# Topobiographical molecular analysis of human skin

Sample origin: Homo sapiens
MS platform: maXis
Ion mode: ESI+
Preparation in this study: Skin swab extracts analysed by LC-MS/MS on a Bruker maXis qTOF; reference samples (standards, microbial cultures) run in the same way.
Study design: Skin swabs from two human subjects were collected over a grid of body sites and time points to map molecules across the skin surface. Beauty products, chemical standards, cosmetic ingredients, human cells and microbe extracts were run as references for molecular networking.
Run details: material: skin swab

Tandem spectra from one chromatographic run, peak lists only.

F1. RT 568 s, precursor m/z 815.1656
mass_to_charge = 812.094; i = 100
mass_to_charge = 812.592; i = 73
mass_to_charge = 813.097; i = 47
mass_to_charge = 813.600; i = 25
mass_to_charge = 173.153; i = 7
mass_to_charge = 811.115; i = 5
mass_to_charge = 115.110; i = 5
mass_to_charge = 231.196; i = 4
mass_to_charge = 811.619; i = 4
mass_to_charge = 117.090; i = 3
mass_to_charge = 427.300; i = 3
mass_to_charge = 371.242; i = 3
mass_to_charge = 233.172; i = 2
mass_to_charge = 813.494; i = 2

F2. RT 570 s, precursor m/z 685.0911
mass_to_charge = 173.154; i = 100
mass_to_charge = 231.194; i = 81
mass_to_charge = 269.717; i = 56
mass_to_charge = 289.235; i = 54
mass_to_charge = 115.112; i = 44
mass_to_charge = 117.091; i = 38
mass_to_charge = 232.193; i = 36
mass_to_charge = 243.177; i = 33
mass_to_charge = 357.283; i = 33
mass_to_charge = 301.220; i = 31
mass_to_charge = 298.739; i = 29
mass_to_charge = 233.175; i = 28
mass_to_charge = 174.155; i = 27
mass_to_charge = 367.143; i = 26

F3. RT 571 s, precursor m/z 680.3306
mass_to_charge = 365.135; i = 100
mass_to_charge = 337.103; i = 44
mass_to_charge = 366.138; i = 27
mass_to_charge = 338.107; i = 13
mass_to_charge = 233.174; i = 5
mass_to_charge = 117.090; i = 5
mass_to_charge = 173.152; i = 4
mass_to_charge = 367.139; i = 3
mass_to_charge = 269.721; i = 3
mass_to_charge = 231.196; i = 3
mass_to_charge = 339.103; i = 2
mass_to_charge = 298.741; i = 2

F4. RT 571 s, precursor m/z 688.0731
mass_to_charge = 685.018; i = 100
mass_to_charge = 685.519; i = 79
mass_to_charge = 686.021; i = 76
mass_to_charge = 269.720; i = 68
mass_to_charge = 173.151; i = 68
mass_to_charge = 231.197; i = 47
mass_to_charge = 686.520; i = 44
mass_to_charge = 115.112; i = 38
mass_to_charge = 117.090; i = 33
mass_to_charge = 174.156; i = 31
mass_to_charge = 356.782; i = 31
mass_to_charge = 233.175; i = 31
mass_to_charge = 298.738; i = 27
mass_to_charge = 214.159; i = 20

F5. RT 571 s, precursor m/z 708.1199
mass_to_charge = 365.135; i = 100
mass_to_charge = 366.139; i = 27
mass_to_charge = 706.474; i = 6
mass_to_charge = 283.260; i = 5
mass_to_charge = 704.498; i = 5
mass_to_charge = 367.140; i = 4
mass_to_charge = 704.995; i = 4
mass_to_charge = 284.266; i = 3
mass_to_charge = 706.613; i = 3
mass_to_charge = 243.100; i = 3

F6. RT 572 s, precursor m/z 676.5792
mass_to_charge = 365.136; i = 100
mass_to_charge = 337.104; i = 49
mass_to_charge = 366.139; i = 19
mass_to_charge = 338.109; i = 10
mass_to_charge = 173.155; i = 3
mass_to_charge = 232.198; i = 2
mass_to_charge = 115.075; i = 2

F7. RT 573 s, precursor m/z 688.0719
mass_to_charge = 685.018; i = 100
mass_to_charge = 173.155; i = 78
mass_to_charge = 685.521; i = 57
mass_to_charge = 686.025; i = 32
mass_to_charge = 298.740; i = 25
mass_to_charge = 231.195; i = 24
mass_to_charge = 115.112; i = 23
mass_to_charge = 117.090; i = 20
mass_to_charge = 243.177; i = 19
mass_to_charge = 327.763; i = 19
mass_to_charge = 686.520; i = 18
mass_to_charge = 269.720; i = 18
mass_to_charge = 233.174; i = 18
mass_to_charge = 301.220; i = 17

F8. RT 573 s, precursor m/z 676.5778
mass_to_charge = 365.137; i = 100
mass_to_charge = 337.105; i = 59
mass_to_charge = 366.139; i = 18
mass_to_charge = 338.109; i = 11
mass_to_charge = 231.195; i = 4
mass_to_charge = 283.264; i = 3
mass_to_charge = 233.176; i = 3
mass_to_charge = 289.238; i = 2
mass_to_charge = 115.112; i = 2
mass_to_charge = 347.281; i = 2

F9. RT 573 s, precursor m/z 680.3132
mass_to_charge = 365.136; i = 100
mass_to_charge = 337.104; i = 53
mass_to_charge = 366.139; i = 26
mass_to_charge = 338.107; i = 13
mass_to_charge = 173.153; i = 12
mass_to_charge = 367.140; i = 6
mass_to_charge = 231.197; i = 5
mass_to_charge = 677.572; i = 4
mass_to_charge = 249.206; i = 3
mass_to_charge = 298.743; i = 3
mass_to_charge = 330.235; i = 3
mass_to_charge = 115.111; i = 3
mass_to_charge = 347.285; i = 3
mass_to_charge = 175.131; i = 3

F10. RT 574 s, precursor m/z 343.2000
mass_to_charge = 163.076; i = 100
mass_to_charge = 105.034; i = 36
mass_to_charge = 164.080; i = 14
mass_to_charge = 107.969; i = 11
mass_to_charge = 341.266; i = 9
mass_to_charge = 203.144; i = 8
mass_to_charge = 215.136; i = 8
mass_to_charge = 223.141; i = 7
mass_to_charge = 250.079; i = 7
mass_to_charge = 285.030; i = 7
mass_to_charge = 158.960; i = 7
mass_to_charge = 263.194; i = 6
mass_to_charge = 273.176; i = 6
mass_to_charge = 291.191; i = 5

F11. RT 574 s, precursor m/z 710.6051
mass_to_charge = 365.135; i = 100
mass_to_charge = 366.140; i = 52
mass_to_charge = 707.549; i = 35
mass_to_charge = 708.045; i = 16
mass_to_charge = 708.551; i = 16
mass_to_charge = 367.141; i = 11
mass_to_charge = 707.475; i = 10
mass_to_charge = 709.052; i = 9
mass_to_charge = 243.102; i = 6
mass_to_charge = 706.976; i = 5
mass_to_charge = 707.976; i = 4
mass_to_charge = 302.215; i = 4
mass_to_charge = 708.465; i = 4
mass_to_charge = 699.021; i = 3

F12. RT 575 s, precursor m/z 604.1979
mass_to_charge = 365.136; i = 100
mass_to_charge = 599.774; i = 59
mass_to_charge = 598.786; i = 42
mass_to_charge = 598.448; i = 39
mass_to_charge = 261.106; i = 38
mass_to_charge = 366.142; i = 32
mass_to_charge = 600.097; i = 31
mass_to_charge = 175.133; i = 30
mass_to_charge = 598.123; i = 29
mass_to_charge = 602.092; i = 26
mass_to_charge = 115.114; i = 24
mass_to_charge = 600.769; i = 24
mass_to_charge = 173.154; i = 23
mass_to_charge = 601.770; i = 23

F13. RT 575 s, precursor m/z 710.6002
mass_to_charge = 365.137; i = 100
mass_to_charge = 366.138; i = 39
mass_to_charge = 707.547; i = 27
mass_to_charge = 708.048; i = 20
mass_to_charge = 367.142; i = 14
mass_to_charge = 707.480; i = 7
mass_to_charge = 708.559; i = 7
mass_to_charge = 708.475; i = 6
mass_to_charge = 709.047; i = 5
mass_to_charge = 685.014; i = 4
mass_to_charge = 366.096; i = 4
mass_to_charge = 147.115; i = 4
mass_to_charge = 337.096; i = 3
mass_to_charge = 173.148; i = 3

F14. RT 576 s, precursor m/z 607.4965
mass_to_charge = 605.784; i = 100
mass_to_charge = 605.451; i = 90
mass_to_charge = 604.133; i = 37
mass_to_charge = 599.774; i = 31
mass_to_charge = 601.758; i = 28
mass_to_charge = 604.472; i = 27
mass_to_charge = 173.152; i = 22
mass_to_charge = 269.722; i = 22
mass_to_charge = 600.107; i = 22
mass_to_charge = 485.348; i = 22
mass_to_charge = 185.140; i = 18
mass_to_charge = 214.151; i = 18
mass_to_charge = 603.801; i = 18
mass_to_charge = 604.800; i = 18

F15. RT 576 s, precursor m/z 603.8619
mass_to_charge = 365.138; i = 100
mass_to_charge = 599.780; i = 51
mass_to_charge = 600.104; i = 41
mass_to_charge = 598.456; i = 40
mass_to_charge = 600.444; i = 39
mass_to_charge = 173.155; i = 38
mass_to_charge = 598.125; i = 38
mass_to_charge = 115.110; i = 31
mass_to_charge = 366.142; i = 31
mass_to_charge = 598.775; i = 30
mass_to_charge = 269.718; i = 29
mass_to_charge = 301.208; i = 26
mass_to_charge = 599.112; i = 25
mass_to_charge = 261.107; i = 22

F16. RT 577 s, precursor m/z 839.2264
mass_to_charge = 173.154; i = 100
mass_to_charge = 175.132; i = 77
mass_to_charge = 836.712; i = 63
mass_to_charge = 117.091; i = 62
mass_to_charge = 269.250; i = 55
mass_to_charge = 311.283; i = 41
mass_to_charge = 315.263; i = 37
mass_to_charge = 147.122; i = 36
mass_to_charge = 310.319; i = 36
mass_to_charge = 835.733; i = 33
mass_to_charge = 837.485; i = 33
mass_to_charge = 107.967; i = 32
mass_to_charge = 118.094; i = 32
mass_to_charge = 233.172; i = 32

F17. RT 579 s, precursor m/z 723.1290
mass_to_charge = 283.263; i = 100
mass_to_charge = 720.639; i = 84
mass_to_charge = 721.313; i = 79
mass_to_charge = 721.541; i = 75
mass_to_charge = 337.107; i = 70
mass_to_charge = 119.087; i = 47
mass_to_charge = 720.442; i = 47
mass_to_charge = 115.113; i = 46
mass_to_charge = 720.207; i = 46
mass_to_charge = 233.167; i = 45
mass_to_charge = 371.242; i = 44
mass_to_charge = 173.155; i = 43
mass_to_charge = 284.267; i = 41
mass_to_charge = 366.146; i = 40

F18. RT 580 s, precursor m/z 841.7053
mass_to_charge = 839.135; i = 100
mass_to_charge = 838.640; i = 68
mass_to_charge = 839.641; i = 66
mass_to_charge = 840.148; i = 35
mass_to_charge = 173.152; i = 24
mass_to_charge = 115.110; i = 16
mass_to_charge = 231.194; i = 12
mass_to_charge = 174.161; i = 12
mass_to_charge = 337.106; i = 10
mass_to_charge = 227.196; i = 9
mass_to_charge = 233.178; i = 9
mass_to_charge = 99.083; i = 8
mass_to_charge = 571.162; i = 7
mass_to_charge = 347.275; i = 7

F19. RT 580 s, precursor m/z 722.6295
mass_to_charge = 714.031; i = 100
mass_to_charge = 173.153; i = 85
mass_to_charge = 381.110; i = 62
mass_to_charge = 115.111; i = 56
mass_to_charge = 715.044; i = 44
mass_to_charge = 159.136; i = 39
mass_to_charge = 720.495; i = 36
mass_to_charge = 233.173; i = 34
mass_to_charge = 117.091; i = 33
mass_to_charge = 719.627; i = 33
mass_to_charge = 365.134; i = 31
mass_to_charge = 382.106; i = 31
mass_to_charge = 309.292; i = 30
mass_to_charge = 716.873; i = 30

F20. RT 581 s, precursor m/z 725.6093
mass_to_charge = 722.553; i = 100
mass_to_charge = 723.057; i = 83
mass_to_charge = 723.559; i = 41
mass_to_charge = 117.091; i = 32
mass_to_charge = 173.154; i = 19
mass_to_charge = 724.050; i = 18
mass_to_charge = 365.130; i = 14
mass_to_charge = 233.176; i = 11
mass_to_charge = 115.111; i = 10
mass_to_charge = 175.129; i = 10
mass_to_charge = 715.049; i = 9
mass_to_charge = 231.196; i = 7
mass_to_charge = 337.107; i = 7
mass_to_charge = 116.117; i = 7

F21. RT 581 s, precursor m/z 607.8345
mass_to_charge = 606.111; i = 100
mass_to_charge = 605.446; i = 77
mass_to_charge = 605.782; i = 62
mass_to_charge = 599.769; i = 30
mass_to_charge = 117.091; i = 21
mass_to_charge = 365.139; i = 18
mass_to_charge = 600.103; i = 17
mass_to_charge = 601.764; i = 17
mass_to_charge = 231.194; i = 17
mass_to_charge = 598.779; i = 17
mass_to_charge = 600.439; i = 16
mass_to_charge = 215.147; i = 15
mass_to_charge = 214.153; i = 15
mass_to_charge = 602.073; i = 15

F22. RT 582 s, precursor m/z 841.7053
mass_to_charge = 839.138; i = 100
mass_to_charge = 839.637; i = 66
mass_to_charge = 838.635; i = 66
mass_to_charge = 840.143; i = 37
mass_to_charge = 173.153; i = 16
mass_to_charge = 115.111; i = 12
mass_to_charge = 231.195; i = 11
mass_to_charge = 175.133; i = 10
mass_to_charge = 174.159; i = 10
mass_to_charge = 233.173; i = 6
mass_to_charge = 269.240; i = 6
mass_to_charge = 115.073; i = 6
mass_to_charge = 117.090; i = 6
mass_to_charge = 337.099; i = 6

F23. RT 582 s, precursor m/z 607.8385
mass_to_charge = 606.113; i = 100
mass_to_charge = 605.784; i = 94
mass_to_charge = 605.448; i = 62
mass_to_charge = 599.771; i = 42
mass_to_charge = 600.110; i = 39
mass_to_charge = 173.154; i = 32
mass_to_charge = 600.445; i = 26
mass_to_charge = 115.113; i = 19
mass_to_charge = 598.784; i = 18
mass_to_charge = 605.519; i = 17
mass_to_charge = 604.473; i = 15
mass_to_charge = 601.760; i = 15
mass_to_charge = 267.160; i = 14
mass_to_charge = 117.092; i = 14

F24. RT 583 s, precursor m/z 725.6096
mass_to_charge = 723.053; i = 100
mass_to_charge = 722.550; i = 68
mass_to_charge = 723.555; i = 44
mass_to_charge = 724.056; i = 15
mass_to_charge = 173.153; i = 11
mass_to_charge = 115.112; i = 7
mass_to_charge = 714.545; i = 6
mass_to_charge = 117.090; i = 6
mass_to_charge = 231.197; i = 5
mass_to_charge = 714.041; i = 5
mass_to_charge = 233.174; i = 4
mass_to_charge = 327.758; i = 3
mass_to_charge = 716.511; i = 3
mass_to_charge = 347.276; i = 3

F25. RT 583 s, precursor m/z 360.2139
mass_to_charge = 163.075; i = 100
mass_to_charge = 105.034; i = 25
mass_to_charge = 164.078; i = 14
mass_to_charge = 106.036; i = 3

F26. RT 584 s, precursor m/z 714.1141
mass_to_charge = 173.153; i = 100
mass_to_charge = 233.174; i = 31
mass_to_charge = 327.766; i = 25
mass_to_charge = 269.719; i = 23
mass_to_charge = 289.233; i = 23
mass_to_charge = 711.560; i = 23
mass_to_charge = 115.111; i = 19
mass_to_charge = 712.009; i = 19
mass_to_charge = 357.284; i = 18
mass_to_charge = 712.545; i = 17
mass_to_charge = 174.157; i = 15
mass_to_charge = 299.248; i = 15
mass_to_charge = 330.233; i = 14
mass_to_charge = 262.194; i = 13

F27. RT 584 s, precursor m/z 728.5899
mass_to_charge = 725.531; i = 100
mass_to_charge = 725.029; i = 64
mass_to_charge = 726.032; i = 58
mass_to_charge = 726.535; i = 21
mass_to_charge = 717.521; i = 6
mass_to_charge = 727.034; i = 5
mass_to_charge = 173.152; i = 5
mass_to_charge = 231.198; i = 5
mass_to_charge = 115.111; i = 5
mass_to_charge = 724.549; i = 4
mass_to_charge = 717.020; i = 3
mass_to_charge = 337.112; i = 3
mass_to_charge = 429.277; i = 3
mass_to_charge = 371.243; i = 3

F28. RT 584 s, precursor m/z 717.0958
mass_to_charge = 714.036; i = 100
mass_to_charge = 714.538; i = 98
mass_to_charge = 173.152; i = 84
mass_to_charge = 283.261; i = 76
mass_to_charge = 231.194; i = 50
mass_to_charge = 715.539; i = 41
mass_to_charge = 233.173; i = 34
mass_to_charge = 289.241; i = 31
mass_to_charge = 243.932; i = 27
mass_to_charge = 175.130; i = 25
mass_to_charge = 715.040; i = 25
mass_to_charge = 269.715; i = 25
mass_to_charge = 327.758; i = 25
mass_to_charge = 117.090; i = 24

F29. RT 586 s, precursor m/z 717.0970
mass_to_charge = 714.037; i = 100
mass_to_charge = 714.538; i = 50
mass_to_charge = 173.152; i = 37
mass_to_charge = 117.090; i = 31
mass_to_charge = 115.111; i = 24
mass_to_charge = 231.199; i = 20
mass_to_charge = 269.721; i = 20
mass_to_charge = 283.260; i = 19
mass_to_charge = 291.212; i = 17
mass_to_charge = 715.045; i = 17
mass_to_charge = 298.742; i = 16
mass_to_charge = 299.244; i = 15
mass_to_charge = 327.768; i = 14
mass_to_charge = 175.132; i = 14

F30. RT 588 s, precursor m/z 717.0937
mass_to_charge = 714.537; i = 100
mass_to_charge = 714.038; i = 89
mass_to_charge = 173.153; i = 58
mass_to_charge = 283.262; i = 38
mass_to_charge = 175.130; i = 36
mass_to_charge = 715.037; i = 33
mass_to_charge = 414.820; i = 32
mass_to_charge = 269.719; i = 27
mass_to_charge = 291.218; i = 27
mass_to_charge = 115.113; i = 26
mass_to_charge = 243.171; i = 26
mass_to_charge = 117.090; i = 25
mass_to_charge = 231.195; i = 25
mass_to_charge = 715.540; i = 25

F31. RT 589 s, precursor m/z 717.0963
mass_to_charge = 714.041; i = 100
mass_to_charge = 714.542; i = 65
mass_to_charge = 173.152; i = 60
mass_to_charge = 715.039; i = 58
mass_to_charge = 715.543; i = 52
mass_to_charge = 283.261; i = 40
mass_to_charge = 117.091; i = 39
mass_to_charge = 174.154; i = 37
mass_to_charge = 115.112; i = 34
mass_to_charge = 327.762; i = 33
mass_to_charge = 269.717; i = 31
mass_to_charge = 270.223; i = 27
mass_to_charge = 231.195; i = 25
mass_to_charge = 289.234; i = 23

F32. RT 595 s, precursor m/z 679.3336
mass_to_charge = 365.135; i = 100
mass_to_charge = 337.105; i = 37
mass_to_charge = 366.140; i = 14
mass_to_charge = 338.106; i = 12
mass_to_charge = 677.574; i = 5
mass_to_charge = 367.143; i = 4
mass_to_charge = 344.870; i = 4
mass_to_charge = 605.728; i = 3
mass_to_charge = 621.775; i = 3
mass_to_charge = 479.252; i = 3
mass_to_charge = 243.100; i = 3
mass_to_charge = 366.883; i = 3
mass_to_charge = 273.896; i = 3
mass_to_charge = 373.021; i = 3

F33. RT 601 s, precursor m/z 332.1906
mass_to_charge = 149.075; i = 100
mass_to_charge = 105.045; i = 29
mass_to_charge = 150.078; i = 10
mass_to_charge = 106.048; i = 5
mass_to_charge = 265.929; i = 4
mass_to_charge = 206.021; i = 4
mass_to_charge = 105.065; i = 4
mass_to_charge = 183.109; i = 3
mass_to_charge = 246.072; i = 3
mass_to_charge = 250.877; i = 3
mass_to_charge = 290.826; i = 3
mass_to_charge = 310.912; i = 3
mass_to_charge = 163.093; i = 3
mass_to_charge = 134.965; i = 3
